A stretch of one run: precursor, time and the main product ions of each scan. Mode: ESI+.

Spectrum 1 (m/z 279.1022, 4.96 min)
mass & rel_int \\
279.1017 & 999 \\
149.0281 & 525 \\
219.0638 & 389 \\
201.0526 & 312 \\
204.0503 & 71 \\
108.0479 & 49 \\
124.0911 & 49 \\
156.0164 & 45 \\
173.0575 & 32 \\
105.0732 & 26 \\
57.0720 & 24 \\
92.0525 & 21 \\
91.0570 & 21 \\
121.0320 & 20 \\
81.0725 & 19 \\
65.0405 & 19 \\
235.2484 & 17 \\
260.1260 & 17 \\
84.0832 & 16 \\
99.0839 & 16 \\
154.0838 & 16 \\
53.0405 & 12 \\

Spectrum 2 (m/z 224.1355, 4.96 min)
mass & rel_int \\
224.1349 & 999 \\
93.0728 & 741 \\
165.0597 & 353 \\
79.0566 & 225 \\
121.0686 & 217 \\
91.0570 & 195 \\
58.0671 & 157 \\
60.0829 & 75 \\
119.0527 & 66 \\
113.9672 & 59 \\
141.9629 & 50 \\
159.9742 & 45 \\
155.9794 & 43 \\
95.0519 & 40 \\
105.0477 & 36 \\
200.9783 & 35 \\
103.0573 & 35 \\
53.0404 & 29 \\
77.0410 & 27 \\
177.9615 & 26 \\
131.9787 & 24 \\
72.9392 & 15 \\

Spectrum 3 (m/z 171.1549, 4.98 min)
mass & rel_int \\
171.1545 & 999 \\
89.0737 & 982 \\
72.0467 & 968 \\
83.0881 & 360 \\
55.0563 & 285 \\
148.9819 & 167 \\
89.9428 & 105 \\
111.0838 & 97 \\
125.1001 & 92 \\
130.9704 & 87 \\
71.9315 & 46 \\
107.0889 & 43 \\
93.0726 & 40 \\
79.0563 & 31 \\
90.8936 & 28 \\

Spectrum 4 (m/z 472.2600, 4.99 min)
mass & rel_int \\
180.1076 & 999 \\
347.1705 & 256 \\
303.1798 & 245 \\
124.0796 & 105 \\
472.2569 & 93 \\
168.0708 & 63 \\
138.0956 & 62 \\
108.0476 & 53 \\
121.0924 & 39 \\
120.0847 & 34 \\
162.0958 & 27 \\

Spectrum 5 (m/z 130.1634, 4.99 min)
mass & rel_int \\
130.1632 & 999 \\
88.1149 & 490 \\
87.0068 & 197 \\
74.0988 & 114 \\
74.0260 & 106 \\
57.0719 & 69 \\
84.0833 & 40 \\
78.0014 & 36 \\
89.9427 & 32 \\
113.9673 & 32 \\
107.9540 & 29 \\
84.0472 & 21 \\
85.0674 & 16 \\
68.0120 & 15 \\
50.0297 & 15 \\

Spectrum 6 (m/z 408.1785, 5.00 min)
mass & rel_int \\
105.0369 & 999 \\
107.0526 & 289 \\
267.0945 & 263 \\
69.0358 & 85 \\
127.0430 & 64 \\
249.0837 & 45 \\
97.0679 & 39 \\
231.0724 & 36 \\
93.0728 & 35 \\
95.0522 & 35 \\
79.0567 & 34 \\
55.0562 & 28 \\
97.0316 & 26 \\
105.0731 & 26 \\
95.0886 & 25 \\
71.0514 & 24 \\
81.0724 & 23 \\
91.0573 & 23 \\
291.2058 & 23 \\
113.0630 & 23 \\
107.0889 & 21 \\

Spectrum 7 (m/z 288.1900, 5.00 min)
mass & rel_int \\
165.1326 & 999 \\
147.1215 & 875 \\
229.1505 & 751 \\
253.1514 & 660 \\
105.0732 & 308 \\
107.0890 & 294 \\
183.1438 & 284 \\
81.0724 & 230 \\
121.1050 & 229 \\
123.1209 & 218 \\
193.1285 & 211 \\
235.1399 & 199 \\
93.0728 & 146 \\
109.0682 & 145 \\
123.0841 & 132 \\
119.0894 & 130 \\
95.0885 & 112 \\
109.1047 & 95 \\
209.1605 & 91 \\
217.1290 & 87 \\
175.1168 & 76 \\
207.1437 & 70 \\

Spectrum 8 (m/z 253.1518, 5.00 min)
mass & rel_int \\
165.1326 & 999 \\
147.1214 & 777 \\
123.1204 & 310 \\
105.0732 & 301 \\
229.1503 & 288 \\
81.0724 & 285 \\
107.0889 & 247 \\
121.1053 & 235 \\
193.1290 & 223 \\
119.0894 & 217 \\
183.1436 & 198 \\
109.0686 & 172 \\
235.1400 & 112 \\
95.0885 & 100 \\
123.0845 & 99 \\
67.0565 & 88 \\
91.0571 & 86 \\
93.0727 & 82 \\
175.1169 & 80 \\
253.1502 & 79 \\
69.0721 & 74 \\
127.0794 & 65 \\

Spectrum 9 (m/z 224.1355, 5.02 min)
mass & rel_int \\
224.1351 & 999 \\
93.0729 & 681 \\
165.0599 & 401 \\
121.0687 & 221 \\
79.0567 & 217 \\
91.0571 & 188 \\
58.0672 & 147 \\
119.0530 & 67 \\
113.9673 & 61 \\
60.0828 & 57 \\
95.0522 & 52 \\
159.9743 & 48 \\
155.9797 & 43 \\
141.9631 & 35 \\
53.0405 & 32 \\
105.0480 & 32 \\
200.9784 & 29 \\
103.0576 & 25 \\
131.9781 & 19 \\
77.0409 & 19 \\
97.9717 & 17 \\
56.9442 & 14 \\

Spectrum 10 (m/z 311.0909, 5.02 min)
mass & rel_int \\
311.0906 & 999 \\
108.0478 & 604 \\
156.0819 & 588 \\
92.0523 & 447 \\
156.0166 & 422 \\
275.2087 & 393 \\
99.0835 & 274 \\
81.0726 & 229 \\
95.0884 & 215 \\
293.2197 & 209 \\
93.0727 & 190 \\
67.0564 & 173 \\
123.0845 & 163 \\
105.0732 & 162 \\
107.0889 & 159 \\
83.0880 & 154 \\
119.0893 & 144 \\
79.0566 & 134 \\
111.0838 & 132 \\
57.0355 & 117 \\
245.1116 & 105 \\
145.1060 & 102 \\

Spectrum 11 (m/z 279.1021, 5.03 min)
mass & rel_int \\
279.1018 & 999 \\
149.0281 & 675 \\
219.0638 & 362 \\
201.0527 & 312 \\
204.0501 & 97 \\
173.0567 & 77 \\
124.0910 & 72 \\
92.0520 & 61 \\
108.0479 & 55 \\
156.0161 & 54 \\
105.0733 & 43 \\
121.0324 & 41 \\
57.0720 & 28 \\
81.0723 & 24 \\
161.1003 & 22 \\
105.0477 & 21 \\
95.0882 & 20 \\
269.0431 & 19 \\
142.8117 & 18 \\
81.9046 & 16 \\

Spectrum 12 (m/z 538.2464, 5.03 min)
mass & rel_int \\
105.0368 & 999 \\
85.0311 & 673 \\
267.0948 & 665 \\
71.0514 & 641 \\
129.0588 & 290 \\
97.0317 & 150 \\
249.0836 & 123 \\
91.0572 & 88 \\
111.0476 & 85 \\
147.0701 & 81 \\
127.0428 & 73 \\
57.0355 & 71 \\
123.0479 & 71 \\
145.0547 & 62 \\
83.0518 & 58 \\
69.0358 & 44 \\
95.0521 & 39 \\
97.0676 & 39 \\
81.0363 & 36 \\
164.0966 & 35 \\
79.0569 & 34 \\
419.3846 & 33 \\

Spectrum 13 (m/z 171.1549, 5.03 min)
mass & rel_int \\
72.0467 & 999 \\
171.1545 & 975 \\
89.0737 & 800 \\
83.0880 & 341 \\
55.0562 & 300 \\
148.9816 & 185 \\
130.9711 & 97 \\
89.9427 & 89 \\
111.0838 & 85 \\
125.1000 & 83 \\
107.9538 & 75 \\
93.0728 & 59 \\
111.0473 & 58 \\
71.9318 & 50 \\
107.0890 & 48 \\
69.0722 & 42 \\
125.9648 & 34 \\
153.0947 & 32 \\
131.0719 & 29 \\

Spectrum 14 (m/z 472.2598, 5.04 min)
mass & rel_int \\
180.1076 & 999 \\
347.1708 & 272 \\
303.1799 & 216 \\
124.0797 & 94 \\
472.2583 & 78 \\
138.0951 & 74 \\
108.0478 & 64 \\
168.0708 & 58 \\
120.0844 & 39 \\
162.0968 & 24 \\

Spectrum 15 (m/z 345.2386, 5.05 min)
mass & rel_int \\
291.2043 & 999 \\
123.0842 & 404 \\
57.0355 & 219 \\
93.0727 & 210 \\
81.0724 & 209 \\
109.0683 & 203 \\
67.0564 & 202 \\
149.1009 & 199 \\
99.0835 & 183 \\
273.1932 & 181 \\
55.0562 & 171 \\
95.0883 & 160 \\
107.0528 & 149 \\
107.0889 & 147 \\
121.0685 & 144 \\
79.0570 & 142 \\
105.0731 & 132 \\
97.0678 & 132 \\
109.1048 & 128 \\
95.0522 & 117 \\
91.0572 & 116 \\
121.1048 & 110 \\

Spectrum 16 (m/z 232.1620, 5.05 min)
mass & rel_int \\
97.0679 & 999 \\
99.0471 & 372 \\
101.0628 & 205 \\
95.0885 & 204 \\
123.0843 & 134 \\
137.1007 & 114 \\
79.0568 & 104 \\
109.1046 & 94 \\
215.1341 & 80 \\
59.0511 & 80 \\
55.0562 & 79 \\
57.0355 & 74 \\
69.0721 & 69 \\
115.0791 & 65 \\
157.0908 & 52 \\
67.0565 & 48 \\
177.0605 & 47 \\
73.0669 & 39 \\
174.1332 & 37 \\
119.0889 & 35 \\
206.8760 & 35 \\
143.9431 & 34 \\

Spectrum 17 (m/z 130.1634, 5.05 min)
mass & rel_int \\
130.1632 & 999 \\
88.1148 & 538 \\
87.0069 & 139 \\
74.0258 & 120 \\
74.0988 & 117 \\
57.0719 & 78 \\
84.0835 & 49 \\
78.0011 & 37 \\
113.9673 & 27 \\
71.9316 & 24 \\
86.0988 & 20 \\
89.9428 & 18 \\
58.9971 & 17 \\

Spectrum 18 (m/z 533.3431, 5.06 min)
mass & rel_int \\
126.0259 & 999 \\
480.2922 & 708 \\
462.2812 & 324 \\
337.2628 & 181 \\
159.1218 & 167 \\
161.1376 & 100 \\
95.0883 & 97 \\
147.1214 & 94 \\
355.2745 & 93 \\
105.0731 & 86 \\
107.0889 & 85 \\
133.1054 & 83 \\
81.0724 & 82 \\
145.1054 & 81 \\
108.0146 & 81 \\
119.0893 & 79 \\
319.2505 & 74 \\
498.3020 & 69 \\
121.1051 & 68 \\
199.1541 & 63 \\
93.0728 & 60 \\
67.0563 & 55 \\

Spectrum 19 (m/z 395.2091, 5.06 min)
mass & rel_int \\
271.1286 & 999 \\
395.2090 & 903 \\
272.1364 & 685 \\
226.1292 & 446 \\
212.1135 & 379 \\
124.0797 & 267 \\
198.0975 & 160 \\
120.0846 & 159 \\
254.1255 & 102 \\
197.0882 & 69 \\
93.0725 & 65 \\
270.1202 & 64 \\
211.1057 & 57 \\
96.0837 & 52 \\
352.2125 & 47 \\
194.1034 & 46 \\
81.0725 & 45 \\
286.0365 & 45 \\
95.0884 & 45 \\
55.0563 & 43 \\
123.0841 & 42 \\
379.2784 & 42 \\

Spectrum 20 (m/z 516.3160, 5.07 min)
mass & rel_int \\
126.0259 & 999 \\
480.2922 & 256 \\
462.2824 & 248 \\
337.2632 & 182 \\
81.0725 & 111 \\
159.1215 & 103 \\
355.2735 & 99 \\
145.1060 & 96 \\
133.1055 & 95 \\
105.0732 & 93 \\
151.0440 & 93 \\
107.0890 & 85 \\
319.2521 & 80 \\
93.0728 & 80 \\
161.1378 & 79 \\
119.0893 & 78 \\
67.0563 & 75 \\
121.1048 & 69 \\
95.0884 & 66 \\
147.1216 & 64 \\
108.0150 & 62 \\
85.0672 & 61 \\

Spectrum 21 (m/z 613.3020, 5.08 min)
mass & rel_int \\
462.2813 & 999 \\
126.0259 & 658 \\
480.2927 & 607 \\
498.3036 & 435 \\
337.2622 & 312 \\
516.3143 & 202 \\
209.1391 & 181 \\
227.1500 & 163 \\
319.2523 & 149 \\
208.0706 & 144 \\
213.1708 & 144 \\
157.1061 & 131 \\
199.1545 & 130 \\
159.1216 & 118 \\
105.0732 & 109 \\
107.0887 & 108 \\
185.1387 & 107 \\
95.0887 & 102 \\
81.0724 & 90 \\
145.1060 & 87 \\
171.1221 & 85 \\
119.0894 & 84 \\

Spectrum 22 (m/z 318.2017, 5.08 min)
mass & rel_int \\
99.0472 & 999 \\
157.0910 & 524 \\
97.0679 & 477 \\
115.0792 & 181 \\
318.2010 & 179 \\
101.0630 & 135 \\
57.0355 & 109 \\
109.0684 & 96 \\
95.0884 & 95 \\
73.0671 & 78 \\
123.0847 & 75 \\
59.0512 & 67 \\
169.0914 & 52 \\
83.0516 & 50 \\
69.0720 & 50 \\
111.0476 & 49 \\
81.0724 & 49 \\
67.0565 & 47 \\
137.1004 & 46 \\
143.0747 & 46 \\
113.0628 & 43 \\
125.0636 & 40 \\

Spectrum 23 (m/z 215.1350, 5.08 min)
mass & rel_int \\
97.0679 & 999 \\
99.0472 & 290 \\
123.0843 & 159 \\
79.0566 & 124 \\
95.0885 & 108 \\
55.0562 & 97 \\
57.0355 & 94 \\
69.0720 & 87 \\
109.1047 & 85 \\
101.0631 & 82 \\
67.0564 & 82 \\
59.0512 & 71 \\
137.1006 & 66 \\
121.1053 & 56 \\
81.0724 & 43 \\
119.0901 & 43 \\
133.1054 & 42 \\
105.0725 & 37 \\
54.9180 & 29 \\
117.0821 & 28 \\
51.0120 & 26 \\

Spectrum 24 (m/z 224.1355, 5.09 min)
mass & rel_int \\
224.1351 & 999 \\
93.0728 & 653 \\
165.0598 & 382 \\
121.0686 & 230 \\
79.0566 & 220 \\
91.0570 & 174 \\
58.0672 & 171 \\
119.0528 & 84 \\
60.0828 & 80 \\
113.9672 & 62 \\
95.0520 & 56 \\
159.9740 & 52 \\
141.9630 & 47 \\
103.0574 & 36 \\
200.9790 & 30 \\
155.9799 & 29 \\
77.0409 & 27 \\
177.9617 & 24 \\
105.0480 & 23 \\
131.9782 & 16 \\
72.0833 & 16 \\
122.9460 & 15 \\

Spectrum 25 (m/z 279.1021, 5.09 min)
mass & rel_int \\
279.1018 & 999 \\
149.0280 & 541 \\
219.0637 & 407 \\
201.0526 & 320 \\
124.0909 & 73 \\
204.0504 & 66 \\
173.0570 & 57 \\
92.0525 & 49 \\
108.0478 & 46 \\
156.0163 & 42 \\
121.0322 & 35 \\
57.0719 & 29 \\
91.0571 & 26 \\
81.0723 & 24 \\
117.0737 & 21 \\
234.1452 & 19 \\
168.9211 & 18 \\
50.9221 & 16 \\

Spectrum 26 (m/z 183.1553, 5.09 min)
mass & rel_int \\
72.0830 & 999 \\
57.0719 & 163 \\
113.9673 & 126 \\
156.1434 & 83 \\
131.9785 & 41 \\
56.9442 & 35 \\
100.0789 & 32 \\
72.9395 & 30 \\
123.0841 & 30 \\
55.0562 & 27 \\
141.9635 & 25 \\
97.9719 & 22 \\
159.9742 & 21 \\

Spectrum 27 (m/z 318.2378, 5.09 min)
mass & rel_int \\
99.0472 & 999 \\
157.0909 & 548 \\
97.0679 & 463 \\
115.0791 & 189 \\
57.0354 & 96 \\
95.0886 & 75 \\
73.0670 & 74 \\
101.0630 & 73 \\
109.0683 & 69 \\
123.0843 & 69 \\
69.0720 & 68 \\
59.0512 & 61 \\
55.0562 & 57 \\
111.0475 & 48 \\
79.0568 & 43 \\
109.1047 & 38 \\
125.0637 & 37 \\
169.0909 & 35 \\
81.0724 & 33 \\
301.1724 & 31 \\
145.0546 & 29 \\
188.0780 & 28 \\

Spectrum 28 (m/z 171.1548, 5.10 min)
mass & rel_int \\
72.0467 & 999 \\
89.0737 & 897 \\
171.1546 & 872 \\
55.0562 & 269 \\
83.0881 & 252 \\
148.9820 & 157 \\
111.0839 & 135 \\
125.1002 & 108 \\
89.9428 & 87 \\
93.0727 & 62 \\
130.9700 & 60 \\
107.0886 & 44 \\
107.9541 & 39 \\
100.1153 & 34 \\
116.8673 & 29 \\
118.0958 & 29 \\
68.9454 & 25 \\

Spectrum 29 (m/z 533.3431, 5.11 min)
mass & rel_int \\
126.0259 & 999 \\
480.2925 & 784 \\
462.2808 & 342 \\
337.2627 & 160 \\
159.1219 & 154 \\
161.1373 & 94 \\
119.0893 & 86 \\
95.0886 & 86 \\
498.3035 & 85 \\
105.0731 & 83 \\
147.1213 & 81 \\
355.2738 & 79 \\
133.1054 & 75 \\
93.0728 & 72 \\
145.1055 & 72 \\
108.0145 & 71 \\
81.0724 & 70 \\
319.2512 & 65 \\
131.0896 & 65 \\
199.1546 & 60 \\
107.0891 & 59 \\
173.1379 & 57 \\

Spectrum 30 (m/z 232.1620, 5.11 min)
mass & rel_int \\
97.0678 & 999 \\
99.0471 & 279 \\
95.0887 & 168 \\
101.0630 & 138 \\
137.1005 & 117 \\
123.0844 & 105 \\
69.0721 & 101 \\
109.1047 & 86 \\
79.0567 & 79 \\
57.0354 & 69 \\
59.0512 & 58 \\
174.1336 & 57 \\
115.0788 & 56 \\
55.0562 & 53 \\
125.0637 & 44 \\
157.0906 & 36 \\
121.1053 & 31 \\
119.0892 & 30 \\
95.0141 & 29 \\
129.0002 & 26 \\
67.0562 & 24 \\
64.8910 & 23 \\

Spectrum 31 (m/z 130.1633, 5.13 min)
mass & rel_int \\
130.1632 & 999 \\
88.1148 & 480 \\
87.0069 & 165 \\
74.0987 & 108 \\
74.0260 & 84 \\
57.0719 & 83 \\
84.0833 & 61 \\
78.0012 & 47 \\
113.9672 & 39 \\
95.9778 & 18 \\
103.0578 & 18 \\
84.0470 & 16 \\

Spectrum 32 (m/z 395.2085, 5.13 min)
mass & rel_int \\
395.2087 & 999 \\
271.1285 & 880 \\
272.1363 & 591 \\
226.1286 & 243 \\
212.1133 & 221 \\
124.0797 & 210 \\
120.0846 & 118 \\
198.0972 & 118 \\
254.1251 & 96 \\
81.0724 & 77 \\
270.1208 & 71 \\
93.0727 & 60 \\
95.0886 & 46 \\
96.0840 & 46 \\
364.0185 & 45 \\
71.0516 & 35 \\
139.1152 & 32 \\
76.0014 & 31 \\
51.9725 & 31 \\
84.0792 & 30 \\

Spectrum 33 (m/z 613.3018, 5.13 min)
mass & rel_int \\
462.2812 & 999 \\
126.0259 & 672 \\
480.2923 & 607 \\
498.3037 & 413 \\
337.2626 & 316 \\
209.1389 & 205 \\
516.3147 & 190 \\
319.2516 & 189 \\
199.1544 & 148 \\
227.1503 & 138 \\
208.0703 & 134 \\
159.1217 & 117 \\
157.1062 & 115 \\
213.1701 & 105 \\
107.0890 & 104 \\
119.0894 & 103 \\
81.0724 & 99 \\
105.0731 & 97 \\
133.1053 & 96 \\
95.0885 & 95 \\
227.1855 & 92 \\
145.1058 & 92 \\

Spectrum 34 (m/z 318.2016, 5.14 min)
mass & rel_int \\
97.0678 & 999 \\
99.0472 & 779 \\
101.0630 & 432 \\
115.0790 & 421 \\
157.0909 & 320 \\
123.0838 & 220 \\
95.0884 & 185 \\
318.2005 & 148 \\
137.1005 & 133 \\
109.0681 & 130 \\
69.0721 & 128 \\
301.1738 & 125 \\
57.0354 & 119 \\
59.0513 & 107 \\
55.0562 & 106 \\
67.0564 & 99 \\
113.0630 & 86 \\
165.0954 & 82 \\
93.0727 & 79 \\
81.0723 & 78 \\
283.1622 & 77 \\
143.0747 & 75 \\

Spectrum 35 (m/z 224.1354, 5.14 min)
mass & rel_int \\
224.1351 & 999 \\
93.0728 & 666 \\
165.0597 & 380 \\
79.0567 & 228 \\
121.0686 & 193 \\
91.0570 & 192 \\
58.0672 & 156 \\
60.0829 & 89 \\
119.0531 & 80 \\
113.9672 & 55 \\
95.0522 & 39 \\
159.9742 & 37 \\
141.9626 & 33 \\
105.0480 & 30 \\
103.0575 & 26 \\
200.9791 & 21 \\
97.9717 & 21 \\
53.0405 & 20 \\
155.9805 & 17 \\
123.9499 & 14 \\

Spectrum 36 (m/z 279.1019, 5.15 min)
mass & rel_int \\
279.1017 & 999 \\
149.0280 & 587 \\
219.0635 & 404 \\
201.0526 & 272 \\
204.0504 & 98 \\
124.0908 & 69 \\
173.0570 & 52 \\
261.1190 & 45 \\
92.0523 & 39 \\
156.0159 & 35 \\
108.0476 & 32 \\
243.1092 & 29 \\
109.0679 & 24 \\
121.0318 & 22 \\
81.0726 & 21 \\
105.0733 & 20 \\
175.2205 & 18 \\
167.0395 & 18 \\
131.0335 & 16 \\
65.0410 & 15 \\
140.1005 & 15 \\
67.8833 & 14 \\

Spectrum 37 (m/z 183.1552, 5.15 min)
mass & rel_int \\
72.0830 & 999 \\
57.0719 & 151 \\
113.9673 & 145 \\
156.1432 & 87 \\
56.9442 & 49 \\
100.0788 & 45 \\
123.0844 & 43 \\
131.9784 & 43 \\
141.9631 & 34 \\
97.9719 & 31 \\
72.9394 & 31 \\
159.9740 & 27 \\

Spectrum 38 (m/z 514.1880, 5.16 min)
mass & rel_int \\
315.0958 & 999 \\
193.0557 & 527 \\
123.0479 & 446 \\
255.0740 & 48 \\
126.0258 & 47 \\
135.0484 & 47 \\
285.0950 & 26 \\
134.0402 & 26 \\
121.1047 & 25 \\
269.0861 & 24 \\
146.1149 & 24 \\
137.0380 & 23 \\

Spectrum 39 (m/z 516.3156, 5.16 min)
mass & rel_int \\
126.0259 & 999 \\
462.2780 & 268 \\
480.2939 & 263 \\
337.2633 & 207 \\
105.0733 & 150 \\
159.1217 & 143 \\
133.1050 & 106 \\
93.0729 & 104 \\
81.0726 & 103 \\
107.0891 & 98 \\
208.0705 & 93 \\
91.0572 & 89 \\
119.0894 & 83 \\
193.0541 & 80 \\
355.2751 & 77 \\
67.0565 & 71 \\
161.1379 & 62 \\
319.2533 & 59 \\
145.1062 & 59 \\
491.2120 & 57 \\
55.0562 & 55 \\
123.0470 & 52 \\

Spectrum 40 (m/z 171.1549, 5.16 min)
mass & rel_int \\
72.0467 & 999 \\
171.1544 & 992 \\
89.0737 & 892 \\
83.0881 & 333 \\
111.0838 & 191 \\
55.0561 & 177 \\
148.9813 & 147 \\
125.1001 & 125 \\
130.9705 & 76 \\
93.0728 & 73 \\
107.9536 & 61 \\
89.9427 & 55 \\
100.1146 & 37 \\
153.0956 & 37 \\
107.0891 & 37 \\
110.0150 & 34 \\
55.0198 & 32 \\
143.9091 & 29 \\
111.0470 & 29 \\
57.0119 & 24 \\

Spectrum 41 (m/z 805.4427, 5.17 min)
mass & rel_int \\
180.1075 & 999 \\
343.1753 & 518 \\
272.1360 & 340 \\
303.1794 & 312 \\
344.1831 & 187 \\
668.3560 & 155 \\
124.0798 & 124 \\
138.0958 & 105 \\
164.0754 & 103 \\
136.0802 & 77 \\
591.3341 & 72 \\
258.1201 & 72 \\
468.2644 & 67 \\
593.3515 & 62 \\
285.1683 & 62 \\
699.3917 & 53 \\
120.0843 & 39 \\
271.1519 & 38 \\
107.0524 & 34 \\
211.1295 & 31 \\
437.2186 & 29 \\
562.3099 & 28 \\

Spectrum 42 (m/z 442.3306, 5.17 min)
mass & rel_int \\
371.2696 & 999 \\
353.2580 & 652 \\
389.2797 & 314 \\
273.1402 & 226 \\
95.0883 & 203 \\
272.1365 & 172 \\
335.2469 & 156 \\
81.0723 & 132 \\
159.1220 & 128 \\
145.1059 & 117 \\
157.1058 & 117 \\
107.0889 & 114 \\
93.0729 & 111 \\
211.1545 & 106 \\
197.1384 & 98 \\
119.0893 & 96 \\
105.0730 & 84 \\
185.1389 & 78 \\
131.0899 & 77 \\
135.1213 & 76 \\
147.1216 & 76 \\
109.1049 & 74 \\

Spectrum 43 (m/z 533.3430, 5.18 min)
mass & rel_int \\
126.0259 & 999 \\
480.2930 & 653 \\
462.2816 & 379 \\
159.1218 & 151 \\
337.2620 & 147 \\
147.1213 & 94 \\
105.0733 & 89 \\
145.1057 & 89 \\
95.0886 & 85 \\
498.3025 & 80 \\
319.2516 & 79 \\
93.0727 & 78 \\
161.1375 & 75 \\
119.0894 & 74 \\
107.0889 & 72 \\
108.0147 & 72 \\
81.0724 & 67 \\
355.2743 & 65 \\
133.1052 & 62 \\
208.0698 & 56 \\
199.1546 & 54 \\
185.1380 & 54 \\

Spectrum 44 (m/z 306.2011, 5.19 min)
mass & rel_int \\
113.0633 & 999 \\
97.0679 & 171 \\
101.0627 & 154 \\
111.0838 & 151 \\
67.0564 & 150 \\
69.0722 & 106 \\
95.0519 & 102 \\
59.0513 & 88 \\
57.0354 & 83 \\
99.0471 & 78 \\
181.1101 & 75 \\
55.0562 & 75 \\
79.0567 & 70 \\
180.1071 & 66 \\
271.1974 & 57 \\
71.0515 & 52 \\
137.0994 & 48 \\
247.1552 & 47 \\
102.0897 & 46 \\
98.0394 & 45 \\
126.0694 & 42 \\
203.0601 & 38 \\

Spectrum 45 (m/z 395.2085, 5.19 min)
mass & rel_int \\
271.1284 & 999 \\
395.2087 & 946 \\
272.1360 & 581 \\
226.1295 & 405 \\
212.1138 & 307 \\
124.0796 & 229 \\
198.0974 & 185 \\
120.0844 & 135 \\
81.0723 & 82 \\
270.1220 & 80 \\
211.1051 & 75 \\
254.1245 & 71 \\
123.0842 & 60 \\
67.0565 & 59 \\
210.0974 & 56 \\
95.0889 & 54 \\
322.0508 & 48 \\
97.0676 & 47 \\
307.2964 & 47 \\
199.1060 & 46 \\
69.0721 & 44 \\
271.8094 & 44 \\

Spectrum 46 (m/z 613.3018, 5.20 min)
mass & rel_int \\
462.2815 & 999 \\
126.0260 & 716 \\
480.2928 & 595 \\
498.3040 & 435 \\
337.2626 & 329 \\
209.1391 & 229 \\
319.2522 & 204 \\
516.3141 & 170 \\
227.1505 & 161 \\
199.1543 & 135 \\
157.1063 & 124 \\
208.0703 & 121 \\
159.1220 & 117 \\
185.1382 & 110 \\
107.0888 & 108 \\
105.0733 & 108 \\
213.1705 & 102 \\
119.0892 & 101 \\
145.1058 & 93 \\
95.0885 & 92 \\
81.0724 & 90 \\
227.1861 & 83 \\

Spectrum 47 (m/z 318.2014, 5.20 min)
mass & rel_int \\
97.0679 & 999 \\
99.0472 & 818 \\
101.0630 & 496 \\
115.0790 & 487 \\
123.0840 & 281 \\
157.0910 & 252 \\
95.0886 & 209 \\
113.0636 & 207 \\
69.0721 & 203 \\
59.0512 & 194 \\
111.0841 & 173 \\
318.2018 & 169 \\
109.0683 & 167 \\
137.1005 & 165 \\
55.0562 & 140 \\
113.0996 & 120 \\
99.0834 & 117 \\
155.1116 & 109 \\
121.1053 & 86 \\
109.1043 & 79 \\
67.0563 & 75 \\
79.0567 & 74 \\

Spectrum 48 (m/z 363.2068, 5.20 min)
mass & rel_int \\
233.1390 & 999 \\
156.1068 & 919 \\
57.0719 & 726 \\
345.1948 & 494 \\
149.0789 & 303 \\
85.0675 & 219 \\
86.0991 & 199 \\
132.0518 & 170 \\
72.0466 & 139 \\
102.0406 & 112 \\
114.0950 & 101 \\
114.0409 & 94 \\
261.1338 & 93 \\
78.0396 & 83 \\
142.0907 & 68 \\
131.0677 & 64 \\
67.0564 & 56 \\
81.0725 & 54 \\
159.0644 & 52 \\
95.0884 & 44 \\
123.0843 & 38 \\
97.0680 & 38 \\

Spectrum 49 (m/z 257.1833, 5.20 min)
mass & rel_int \\
193.1647 & 999 \\
221.1604 & 882 \\
97.0679 & 646 \\
239.1713 & 394 \\
113.0633 & 318 \\
79.0567 & 304 \\
125.0635 & 263 \\
109.1046 & 206 \\
67.0564 & 193 \\
95.0886 & 179 \\
123.0841 & 175 \\
81.0724 & 165 \\
127.1158 & 164 \\
71.0878 & 154 \\
161.1379 & 137 \\
99.0836 & 135 \\
119.0893 & 131 \\
175.1539 & 131 \\
55.0562 & 123 \\
83.0516 & 119 \\
55.0199 & 112 \\
107.0886 & 99 \\

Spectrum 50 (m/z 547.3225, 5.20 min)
mass & rel_int \\
512.2839 & 999 \\
387.2647 & 478 \\
126.0260 & 450 \\
95.0884 & 174 \\
93.0729 & 144 \\
105.0733 & 92 \\
107.0890 & 90 \\
81.0724 & 78 \\
159.1221 & 70 \\
133.1052 & 65 \\
119.0893 & 64 \\
145.1056 & 60 \\
147.1214 & 60 \\
67.0564 & 53 \\
121.1050 & 52 \\
323.2475 & 47 \\
109.1048 & 46 \\
131.0898 & 42 \\
199.1537 & 41 \\
91.0570 & 38 \\
351.2438 & 38 \\
143.0897 & 38 \\

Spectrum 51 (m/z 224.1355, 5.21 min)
mass & rel_int \\
224.1350 & 999 \\
93.0728 & 687 \\
165.0598 & 390 \\
79.0567 & 234 \\
121.0686 & 194 \\
91.0570 & 171 \\
58.0672 & 157 \\
113.9674 & 86 \\
119.0527 & 80 \\
60.0829 & 70 \\
95.0521 & 61 \\
159.9742 & 42 \\
200.9784 & 40 \\
141.9634 & 37 \\
105.0480 & 31 \\
177.9615 & 29 \\
77.0409 & 19 \\
103.0575 & 18 \\

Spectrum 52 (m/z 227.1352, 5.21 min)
mass & rel_int \\
227.1345 & 999 \\
163.1168 & 640 \\
135.1212 & 492 \\
95.0885 & 432 \\
93.0728 & 327 \\
107.0889 & 313 \\
79.0566 & 279 \\
145.1057 & 277 \\
81.0724 & 248 \\
109.0679 & 164 \\
181.1276 & 160 \\
123.0844 & 157 \\
67.0565 & 149 \\
169.0913 & 143 \\
121.1050 & 139 \\
117.0733 & 117 \\
55.0561 & 114 \\
107.0525 & 106 \\
83.0881 & 85 \\
119.0892 & 84 \\
69.0720 & 82 \\
105.0728 & 81 \\

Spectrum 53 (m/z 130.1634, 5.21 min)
mass & rel_int \\
130.1632 & 999 \\
88.1148 & 503 \\
87.0068 & 147 \\
74.0987 & 115 \\
57.0719 & 86 \\
74.0261 & 78 \\
78.0012 & 42 \\
84.0835 & 31 \\
89.0622 & 24 \\
113.9673 & 23 \\
70.0670 & 22 \\
102.0945 & 21 \\
67.0565 & 18 \\
89.9422 & 18 \\
107.9539 & 17 \\
53.9208 & 14 \\

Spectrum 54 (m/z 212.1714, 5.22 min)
mass & rel_int \\
212.1713 & 999 \\
166.1641 & 538 \\
69.0720 & 479 \\
83.0881 & 460 \\
81.0724 & 331 \\
149.1371 & 319 \\
55.0563 & 314 \\
93.0727 & 270 \\
107.0888 & 244 \\
167.1483 & 226 \\
67.0564 & 213 \\
95.0884 & 180 \\
97.0678 & 170 \\
57.0719 & 168 \\
89.0622 & 109 \\
121.1050 & 108 \\
109.1047 & 108 \\
111.0844 & 86 \\
100.0788 & 83 \\
86.0628 & 81 \\
72.0826 & 77 \\
71.0879 & 72 \\

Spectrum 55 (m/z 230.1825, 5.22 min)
mass & rel_int \\
212.1711 & 999 \\
166.1646 & 191 \\
149.1373 & 186 \\
83.0881 & 176 \\
69.0721 & 176 \\
81.0724 & 126 \\
107.0889 & 101 \\
93.0729 & 89 \\
167.1481 & 76 \\
184.1755 & 75 \\
55.0562 & 62 \\
67.0564 & 59 \\
57.0720 & 55 \\
79.0566 & 52 \\
97.0677 & 51 \\
95.0885 & 47 \\
159.1221 & 46 \\
111.0838 & 42 \\
109.1047 & 42 \\
121.1048 & 37 \\
100.0785 & 33 \\
114.0946 & 30 \\

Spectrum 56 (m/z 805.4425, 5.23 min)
mass & rel_int \\
180.1075 & 999 \\
343.1757 & 524 \\
272.1364 & 372 \\
303.1797 & 331 \\
344.1835 & 175 \\
124.0795 & 150 \\
668.3524 & 139 \\
468.2625 & 113 \\
164.0757 & 105 \\
138.0955 & 94 \\
591.3373 & 87 \\
258.1202 & 84 \\
593.3525 & 84 \\
699.3954 & 70 \\
136.0798 & 69 \\
285.1687 & 65 \\
271.1533 & 52 \\
330.1685 & 41 \\
120.0844 & 40 \\
107.0526 & 39 \\
437.2205 & 34 \\
225.1452 & 34 \\

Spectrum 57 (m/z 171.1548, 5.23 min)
mass & rel_int \\
171.1545 & 999 \\
72.0466 & 952 \\
89.0737 & 793 \\
83.0881 & 277 \\
55.0562 & 265 \\
148.9815 & 126 \\
111.0838 & 112 \\
130.9702 & 75 \\
107.0887 & 72 \\
125.1001 & 63 \\
89.9430 & 62 \\
111.0474 & 58 \\
107.9541 & 39 \\
106.0468 & 32 \\
71.0513 & 32 \\
88.9638 & 26 \\

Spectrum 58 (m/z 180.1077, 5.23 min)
mass & rel_int \\
180.1075 & 999 \\
120.0846 & 362 \\
121.0924 & 285 \\
162.0964 & 93 \\
107.0763 & 30 \\
106.0684 & 23 \\
134.1001 & 22 \\
65.9992 & 9 \\

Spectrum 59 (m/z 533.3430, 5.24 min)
mass & rel_int \\
126.0259 & 999 \\
480.2925 & 656 \\
462.2824 & 420 \\
337.2627 & 163 \\
159.1217 & 152 \\
95.0885 & 103 \\
147.1213 & 99 \\
145.1057 & 98 \\
81.0724 & 92 \\
93.0731 & 92 \\
498.3038 & 90 \\
107.0888 & 88 \\
355.2731 & 78 \\
119.0892 & 76 \\
105.0730 & 76 \\
133.1053 & 73 \\
67.0563 & 69 \\
199.1544 & 68 \\
161.1376 & 67 \\
121.1051 & 67 \\
157.1060 & 67 \\
185.1382 & 66 \\

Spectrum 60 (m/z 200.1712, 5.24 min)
mass & rel_int \\
81.0724 & 999 \\
128.9549 & 880 \\
95.0885 & 868 \\
55.9364 & 560 \\
67.0564 & 377 \\
146.9659 & 362 \\
85.0675 & 334 \\
147.1212 & 286 \\
135.9496 & 271 \\
69.0721 & 244 \\
165.1325 & 215 \\
158.9661 & 202 \\
176.9778 & 169 \\
183.1437 & 166 \\
55.0562 & 162 \\
72.9394 & 155 \\
71.0514 & 151 \\
153.9608 & 139 \\
88.9712 & 133 \\
123.1207 & 109 \\
105.0732 & 96 \\
90.9504 & 95 \\

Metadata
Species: Mus musculus
Acquired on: Q Exactive
Dataset: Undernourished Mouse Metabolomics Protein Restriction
